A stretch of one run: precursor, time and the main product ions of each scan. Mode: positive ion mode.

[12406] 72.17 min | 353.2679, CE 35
336.2115 999
313.2383 237
244.2571 189
261.3090 151
331.0169 148
318.2910 50

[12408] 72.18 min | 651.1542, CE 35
271.0428 999
519.1075 613
565.2683 54
433.1030 52

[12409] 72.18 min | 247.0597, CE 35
231.9879 999

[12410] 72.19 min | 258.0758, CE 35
240.1665 999
158.0706 516
240.9957 336
239.1364 236
198.2140 142
199.9505 107
223.2147 91
128.9805 90
157.0052 85
243.0945 85

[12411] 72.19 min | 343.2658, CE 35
325.2074 999

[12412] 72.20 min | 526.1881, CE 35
508.0117 999
509.3025 397
480.1744 356
386.3342 342
408.7979 304
274.0593 298
466.4372 250
338.9677 236
431.2061 219
283.1823 212

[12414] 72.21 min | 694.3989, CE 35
497.3598 999
353.1454 937
676.6578 838
659.2847 773
675.8194 773
514.3213 516
335.1924 191
453.4567 179
481.2654 170
654.7405 166

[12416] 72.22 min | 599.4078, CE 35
507.3922 999
581.5134 506
563.4633 128
221.1841 126
281.3120 69
441.3639 68
493.4790 59
209.0501 58
364.3875 56
377.3889 55

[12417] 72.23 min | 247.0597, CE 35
231.9833 999

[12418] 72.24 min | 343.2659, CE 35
325.2223 999

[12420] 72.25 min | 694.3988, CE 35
497.2062 999
676.3450 980
659.1252 811
353.4150 803
514.1681 404
453.4791 347
481.2399 339
335.2484 321
662.4786 297
633.6546 247

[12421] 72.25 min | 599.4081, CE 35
507.3229 999
581.3974 389
221.0656 109
441.3655 80
563.4798 64
377.3594 53
391.3769 49
233.1278 47

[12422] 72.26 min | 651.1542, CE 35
271.0576 999
519.0765 574
432.9299 51

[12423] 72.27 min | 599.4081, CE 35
508.4640 999
582.4639 792
507.5052 395
564.5103 173
221.2167 116
222.1915 66
233.2373 51
281.2614 49
392.3057 48
442.3558 43

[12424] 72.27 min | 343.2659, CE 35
325.1906 999
307.2731 52

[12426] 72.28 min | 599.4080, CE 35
507.3356 999
581.4278 414
221.1349 123
563.3985 81
441.3797 65
281.2689 52
377.3195 48
391.3732 46
364.2637 41
489.3094 40

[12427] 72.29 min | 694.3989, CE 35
675.8521 999
659.1816 766
497.4441 759
676.5154 531
353.1934 475
481.3512 447
635.7356 432
261.1027 295
501.0868 275
561.9424 258

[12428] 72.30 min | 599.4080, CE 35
508.4205 999
582.3256 698
507.2999 264
564.3747 116
221.1086 112
442.3735 78
222.1606 56
490.3703 42
282.2956 40
416.3361 40

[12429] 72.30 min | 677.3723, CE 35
659.6722 999
658.8563 941
633.3879 555
617.3549 483
643.5472 417
631.1736 365
589.3569 355
595.2818 312
420.5067 298
509.0613 288

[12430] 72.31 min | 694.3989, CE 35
659.7471 999
651.5687 926
519.0871 873
521.2950 807
635.6592 749
596.6461 650
317.2865 647
659.0427 641
271.2204 624
322.0090 598

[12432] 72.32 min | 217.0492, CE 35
201.9837 999
172.9991 135

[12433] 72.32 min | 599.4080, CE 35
508.3304 999
582.4127 773
507.3268 251
581.6024 136
564.5309 131
221.1823 125
222.1598 76
378.2076 55
490.4637 50
494.3159 47

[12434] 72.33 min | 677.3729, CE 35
659.0857 999
611.1353 412
619.5441 395
501.4962 340
291.0879 329
315.1035 316
473.2650 271
596.0787 250
502.1512 215
636.1553 190

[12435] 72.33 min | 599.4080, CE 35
509.4693 999
583.3266 677
508.4890 394
221.1943 160
565.6298 114
222.1087 89
366.2659 74
378.7447 59
507.5612 57
491.5287 50

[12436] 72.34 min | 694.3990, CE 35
677.5063 999
271.0864 590
479.2995 543
614.9217 460
353.0771 419
489.9213 348
676.7388 332
536.4838 311
563.3184 280
608.9144 269

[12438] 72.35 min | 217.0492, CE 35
201.9768 999
173.0819 123

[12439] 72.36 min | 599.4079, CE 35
509.4230 999
583.4186 767
508.3635 546
565.3775 188
222.1290 107
443.3413 62
527.4243 61
223.1900 53
366.4123 53
507.7358 53

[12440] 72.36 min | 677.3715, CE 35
659.2906 999
633.5910 389
461.4540 265
573.1465 263
582.4809 182
602.8303 180
515.3879 180
596.1102 174
399.2448 153
297.2208 142

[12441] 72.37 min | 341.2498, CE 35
323.2059 999

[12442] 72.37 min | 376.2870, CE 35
358.1217 999
359.1201 746
341.1357 448
313.3280 340
340.2328 294
331.0804 274
330.2937 206
334.1180 204
195.1070 197
113.0094 183

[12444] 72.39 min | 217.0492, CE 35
201.9725 999
173.1018 133

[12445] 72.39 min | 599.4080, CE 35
509.4158 999
583.4741 768
508.3374 369
565.4290 149
223.2209 84
547.4566 56
233.1519 53
222.2414 52
443.4020 52
282.2951 48

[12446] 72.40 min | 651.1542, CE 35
271.0451 999
272.1537 970
520.2067 938
519.2769 352
566.0936 98
476.1556 72
434.2191 65
633.4570 52
475.2104 51

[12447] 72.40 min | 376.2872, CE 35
358.3939 999
359.2894 480
327.0834 478
191.0863 455
313.3755 370
329.7742 367
314.2254 333
235.1121 322
331.3472 311
341.2641 272

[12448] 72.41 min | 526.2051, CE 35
508.2897 999
394.3784 456
516.7615 431
507.4457 411
466.3762 372
369.3092 354
467.2176 320
455.4966 259
495.1729 250
272.2161 216

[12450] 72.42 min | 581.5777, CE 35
563.1537 999
287.1169 799
558.3738 533
423.2037 513
397.4565 413
463.5151 380
523.4916 314
500.2148 280
295.2399 269
359.3744 259

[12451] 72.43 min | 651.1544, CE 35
272.0592 999
271.0759 983
520.1343 866
519.2097 287
566.0822 87
434.1839 61
476.2381 58
453.2596 41

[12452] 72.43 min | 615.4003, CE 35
597.2939 999
523.3107 787
220.9763 443
579.2097 267
407.3411 219
285.1281 209
286.1896 204
441.2747 183
567.1570 164
233.2408 152

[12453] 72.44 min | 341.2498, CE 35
323.2273 999
305.3065 49
247.2947 42

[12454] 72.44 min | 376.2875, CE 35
359.2255 999
358.0865 940
234.1867 351
313.2902 324
313.9881 284
340.3353 282
287.2228 204
173.9476 189
360.2345 169
290.2750 162

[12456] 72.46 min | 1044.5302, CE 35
882.3752 999
864.2914 562
1026.5017 476
308.0539 386
915.4121 219
881.7533 200
557.4510 139
897.3624 137
358.0981 122
846.2246 92

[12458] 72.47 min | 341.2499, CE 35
323.2464 999
247.2061 44

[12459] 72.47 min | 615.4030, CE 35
597.4001 999
523.3353 758
286.2380 397
221.2298 269
533.3278 154
441.3763 130
379.2920 128
351.4343 124
407.2686 116
271.2913 110

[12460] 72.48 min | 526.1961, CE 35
508.2136 999
466.3477 358
472.1488 341
296.1077 334
439.9731 315
417.7112 272
507.3139 247
468.1779 232
280.2610 223
310.2424 214

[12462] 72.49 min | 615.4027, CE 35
597.3276 999
523.4092 905
221.2614 345
533.3812 245
233.0335 178
441.3212 175
287.2884 168
286.2480 153
415.3500 149
261.1871 134

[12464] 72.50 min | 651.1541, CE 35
271.0981 999
272.1438 815
520.1190 797
519.0609 164
634.4755 79
566.0536 79
433.8674 55

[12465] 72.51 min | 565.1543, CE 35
271.0575 999
433.0746 412

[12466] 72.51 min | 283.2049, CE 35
265.1491 999
237.0693 292
255.0728 195
247.2564 179
223.2070 151
209.1220 132
226.9561 113
225.0541 108
241.0624 93
135.0078 91

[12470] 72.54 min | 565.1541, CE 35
271.1049 999
433.0912 444
547.1309 42

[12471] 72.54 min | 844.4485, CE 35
812.2460 999
650.3489 321

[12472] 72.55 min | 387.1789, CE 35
281.0740 999
369.2580 916
127.0188 682
263.0331 680
118.9613 567
265.1250 563
368.3609 551
370.2318 386
340.3183 313
233.0475 229

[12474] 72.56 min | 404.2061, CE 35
387.1543 999
385.3858 45

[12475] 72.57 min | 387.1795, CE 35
281.0580 999
369.2217 498
265.1749 462
126.9956 382
263.2321 337
119.0124 303
368.3313 211
233.0122 199
244.9725 107
341.3254 104

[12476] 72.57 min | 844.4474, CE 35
812.2748 999
650.3222 329

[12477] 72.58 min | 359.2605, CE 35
341.2502 999
313.2309 100
323.0260 82
299.2343 77
342.2503 61
300.3376 61
315.0793 59
308.0439 57
169.1341 48
277.8684 48

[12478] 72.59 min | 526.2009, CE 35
508.2283 999
391.0782 312
359.4039 239
466.3356 223
325.1459 198
368.9715 186
514.1918 174
209.0012 167
438.0513 154
509.1149 148

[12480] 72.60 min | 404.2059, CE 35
387.1776 999
386.4091 219

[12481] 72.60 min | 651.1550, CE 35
271.0538 999
519.2275 568
518.6240 86
565.0359 57
433.1393 49

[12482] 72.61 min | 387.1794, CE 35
281.1219 999
263.1136 395
127.0133 308
265.0675 229
118.9538 216
369.1840 213
136.9578 155
144.9000 145
368.2656 120
232.9767 113

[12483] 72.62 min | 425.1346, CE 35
407.2766 999
406.2857 465
365.3319 335
290.2098 272
351.1005 258
305.3082 239
267.1665 213
367.2692 205
381.3374 205
320.1555 174

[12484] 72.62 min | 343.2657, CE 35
325.2485 999

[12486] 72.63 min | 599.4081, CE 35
507.3122 999
581.4622 532
221.1205 133
563.4041 101
441.3927 84
493.2628 66
281.2379 61
391.3723 56
489.3723 53
209.1824 52

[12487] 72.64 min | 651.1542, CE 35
271.0548 999
519.1680 662
565.2347 52
433.0341 44

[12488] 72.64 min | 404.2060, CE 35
388.2439 999
369.2903 72
361.4014 45
154.9069 43
369.9725 43
321.1195 41

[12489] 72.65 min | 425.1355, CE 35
407.3197 999
406.2534 496
290.0847 303
365.1986 217
351.2595 190
366.9537 182
223.0208 155
379.3545 152
191.2338 150
397.1970 148

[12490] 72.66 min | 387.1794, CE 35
282.1752 999
264.0531 514
370.3194 499
265.1866 403
281.1411 388
126.9206 364
118.9409 242
119.9206 229
371.2438 199
342.1533 190

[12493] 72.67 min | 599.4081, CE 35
508.4733 999
582.5735 775
507.4900 350
581.9525 213
564.5571 131
221.2097 118
490.4738 74
392.3258 58
442.3407 57
222.1679 54

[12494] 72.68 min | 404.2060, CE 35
388.1761 999
387.3279 364

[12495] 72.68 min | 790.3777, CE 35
597.2298 999
658.3464 694
476.3661 615
235.1711 593
283.3047 523
563.4883 474
656.3656 471
596.3691 466
759.4792 422
660.4048 399

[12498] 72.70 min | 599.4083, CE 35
507.3697 999
581.3994 581
221.1923 157
563.4020 99
281.1780 79
441.4156 70
377.2098 58
391.3307 57
489.3226 54
415.2613 53

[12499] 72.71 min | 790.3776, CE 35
674.6559 999
656.1689 927
669.2536 882
457.4299 752
708.7580 608
657.1707 465
393.0029 450
650.7748 416
715.1028 396
712.6245 381

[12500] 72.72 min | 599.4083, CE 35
508.3922 999
582.5617 719
507.2933 219
581.9513 189
221.0325 125
564.3985 117
365.2452 84
442.4704 61
282.1964 57
378.2952 56

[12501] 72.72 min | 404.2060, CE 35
388.1967 999
387.2629 237
386.4335 94
337.3206 47

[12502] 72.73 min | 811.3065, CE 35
793.9410 999
792.9139 693
682.4042 504
425.3844 466
577.1790 371
666.9147 354
679.7692 354
710.2078 338
313.3294 300
681.0549 285

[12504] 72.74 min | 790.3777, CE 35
771.1549 999
646.8032 753
772.3736 684
410.4417 655
592.4293 456
727.3882 447
634.5591 443
271.1120 417
623.3776 353
693.4131 300

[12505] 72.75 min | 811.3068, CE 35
792.2960 999
761.8876 769
794.6452 641
649.7571 609
659.7184 546
648.4515 489
597.4346 431
793.2332 412
547.4202 363
425.4186 362

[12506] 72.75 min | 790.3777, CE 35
717.5958 999
773.5158 961
744.8652 856
411.1707 779
610.5777 755
410.0613 733
629.2943 634
671.2219 518
257.1465 514
703.0598 460

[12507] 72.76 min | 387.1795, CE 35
282.0808 999
263.9775 639
127.0097 627
281.0211 588
266.1589 474
370.1607 418
119.9955 415
263.0512 365
119.1114 360
127.9330 315

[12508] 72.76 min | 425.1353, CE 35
407.3254 999
290.1152 888
406.4118 888
379.2547 572
367.3529 357
321.3139 353
337.3408 351
365.9188 331
380.9681 308
336.1462 303

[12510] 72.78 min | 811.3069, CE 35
793.3300 999
758.4852 489
267.0556 440
332.9713 398
238.0282 373
585.3711 372
741.1754 356
663.3560 327
623.5916 262
479.7449 240

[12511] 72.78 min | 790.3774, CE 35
733.7735 999
619.3106 899
709.4987 876
449.7393 805
629.2470 741
705.0413 699
587.4437 660
747.7454 496
671.3632 432
489.7182 406

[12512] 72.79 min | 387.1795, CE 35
282.0938 999
264.0876 637
126.9991 597
281.0020 564
262.9761 505
118.9904 380
266.1285 343
265.0713 269
233.9312 230
245.9121 224

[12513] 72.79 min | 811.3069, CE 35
794.3497 999
665.4117 566
600.0676 303
650.2487 266
519.4048 261
738.1019 259
409.0891 228
682.9070 199
481.3147 183
737.3242 180

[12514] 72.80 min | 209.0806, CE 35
152.9703 999
150.8680 890
191.1326 369
177.0312 185
178.1860 114
194.1417 52
129.0012 50
180.1862 48
163.0449 42

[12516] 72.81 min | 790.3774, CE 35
628.7951 999
727.1061 773
759.3983 706
774.6967 704
765.9431 690
745.6000 671
704.9683 657
674.5839 642
693.2036 555
657.3182 465

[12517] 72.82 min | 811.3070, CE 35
665.0577 999
650.3233 850
794.3465 751
719.5508 340
737.3123 303
283.2431 185
683.2864 183
535.5128 165
241.2747 141
435.7232 122

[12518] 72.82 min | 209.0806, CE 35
150.9945 999
152.9927 963
177.0302 379
191.0956 248
181.0470 129
176.1120 111
167.1935 105
179.0230 90
194.1703 76
178.1333 74

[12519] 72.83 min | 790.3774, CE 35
395.2280 999
710.4557 744
746.1480 452
404.6937 373
769.9330 363
757.9291 324
774.6765 316
519.1490 312
594.2164 307
625.6511 286

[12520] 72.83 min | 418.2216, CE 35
387.0639 999
281.0215 85
369.1111 48
267.1845 44

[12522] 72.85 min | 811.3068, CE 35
665.2465 999
794.5081 391
683.4655 305
793.5203 217
632.5211 166
519.6003 147
737.6144 128
650.5137 128
736.7612 112
261.2602 94

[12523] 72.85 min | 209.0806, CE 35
150.9939 999
152.9857 979
177.0424 416
194.0739 217
180.9021 208
191.0758 195
167.1020 189
163.0564 118
176.0665 99
147.0794 84

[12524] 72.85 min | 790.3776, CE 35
625.7812 999
657.6679 815
775.4826 679
438.0278 629
774.5255 598
756.6110 583
548.5491 553
744.3611 548
336.0708 530
546.0648 522

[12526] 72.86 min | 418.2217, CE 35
387.2247 999
281.1086 94
369.2491 76
267.0627 57

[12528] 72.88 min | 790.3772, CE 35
774.1341 999
658.6950 551
602.1980 487
673.4005 433
704.0463 293
701.7554 252
760.4894 230
755.9146 200
662.7921 200
640.2899 199

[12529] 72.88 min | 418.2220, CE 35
387.0962 999
369.2190 63
281.1132 55

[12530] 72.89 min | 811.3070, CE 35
795.3797 999
666.2087 871
665.2396 859
684.0676 443
794.5339 398
720.6684 275
562.1439 266
409.3100 220
784.6021 205
684.6746 180

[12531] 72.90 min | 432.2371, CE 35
387.1055 999
280.9955 93
369.2863 70
266.9996 49
414.3419 43

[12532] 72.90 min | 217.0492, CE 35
201.9837 999
173.0450 139

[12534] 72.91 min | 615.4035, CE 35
523.3387 999
597.4151 761
221.1345 131
557.4533 107
579.3388 95
505.3905 76
509.3561 67
389.2709 63
429.3040 57
541.3653 55

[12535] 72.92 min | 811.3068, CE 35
795.4272 999
666.3886 681
665.1848 485
794.2286 352
683.2670 305
684.2147 256
519.0330 142
776.4017 119
737.6387 118
734.3474 110

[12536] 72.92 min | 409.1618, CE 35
289.1572 999
390.4297 924
391.4833 456
309.1088 74
317.9208 59
332.1359 55
321.2106 54
381.3134 53
379.3134 52
319.2499 49

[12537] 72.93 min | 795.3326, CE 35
409.2305 999
382.2525 57
777.1617 46
751.5580 45
633.7126 44

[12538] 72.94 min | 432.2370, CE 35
387.1393 999
281.2079 98
369.1899 63
267.1044 46

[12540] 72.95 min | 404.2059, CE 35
387.1618 999

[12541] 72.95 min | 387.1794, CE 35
281.0662 999
262.9606 539
127.0161 432
119.0299 324
265.1938 324
233.0361 231
245.0932 149
369.1772 135
144.9219 115
137.0999 93

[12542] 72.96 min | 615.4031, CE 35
523.4191 999
597.4097 682
221.1238 115
505.3384 110
579.4782 97
541.3485 67
509.3251 64
557.3715 63
389.2429 60
417.3535 45

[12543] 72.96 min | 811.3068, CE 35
795.4068 999
665.3900 690
666.3035 603
684.3829 497
683.4257 490
794.2559 402
720.4804 199
520.3121 121
719.6739 114
319.3598 93

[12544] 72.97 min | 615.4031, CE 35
524.4483 999
598.3530 759
523.3419 190
580.5028 135
558.3495 92
221.0476 80
390.3576 76
506.4105 55
430.2803 50
542.2943 48

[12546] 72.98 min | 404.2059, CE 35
387.0828 999

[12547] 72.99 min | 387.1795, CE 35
280.9982 999
263.0509 549
126.9556 370
119.0269 340
265.1450 336
233.0797 195
144.8664 157
369.1192 129
245.0322 109
137.0373 95

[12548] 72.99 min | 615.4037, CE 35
523.3679 999
597.3505 709
221.1388 112
579.3255 87
505.4037 85
557.5407 78
509.3484 76
389.2809 68
287.2914 66
541.3058 50

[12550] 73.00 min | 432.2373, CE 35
387.2804 999
281.0865 199
369.2579 95
267.1292 61
415.3302 56
262.9597 55

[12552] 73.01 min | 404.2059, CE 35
387.0570 999

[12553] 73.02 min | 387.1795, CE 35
281.1187 999
262.9396 547
127.0031 433
118.9679 336
265.0826 295
233.0960 218
369.0454 165
245.0096 138
136.9471 116
145.0192 98

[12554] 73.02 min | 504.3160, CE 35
469.1629 999
486.4752 597
324.9921 392
441.0994 199
487.1762 198
387.0624 113
256.1984 88
446.1413 70
480.9477 65
454.9879 62

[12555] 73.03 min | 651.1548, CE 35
271.1410 999
519.1936 592

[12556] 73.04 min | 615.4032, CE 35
524.4390 999
598.4324 787
523.4290 287
597.7773 182
580.3131 157
506.3774 151
221.0928 114
558.6498 75
510.3812 67
458.3553 60

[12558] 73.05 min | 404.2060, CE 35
388.0834 999
387.3195 565
370.1992 52
359.1338 43

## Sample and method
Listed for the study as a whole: Petroselinum crispum, blank sample
MS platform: LTQ-FT (Thermo Fisher Scientific)
Run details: cultivar: Paramount; organism: Petroselinum crispum; treatment: greenhouse grown
Dataset: LC-MS analysis of parsley
Accession: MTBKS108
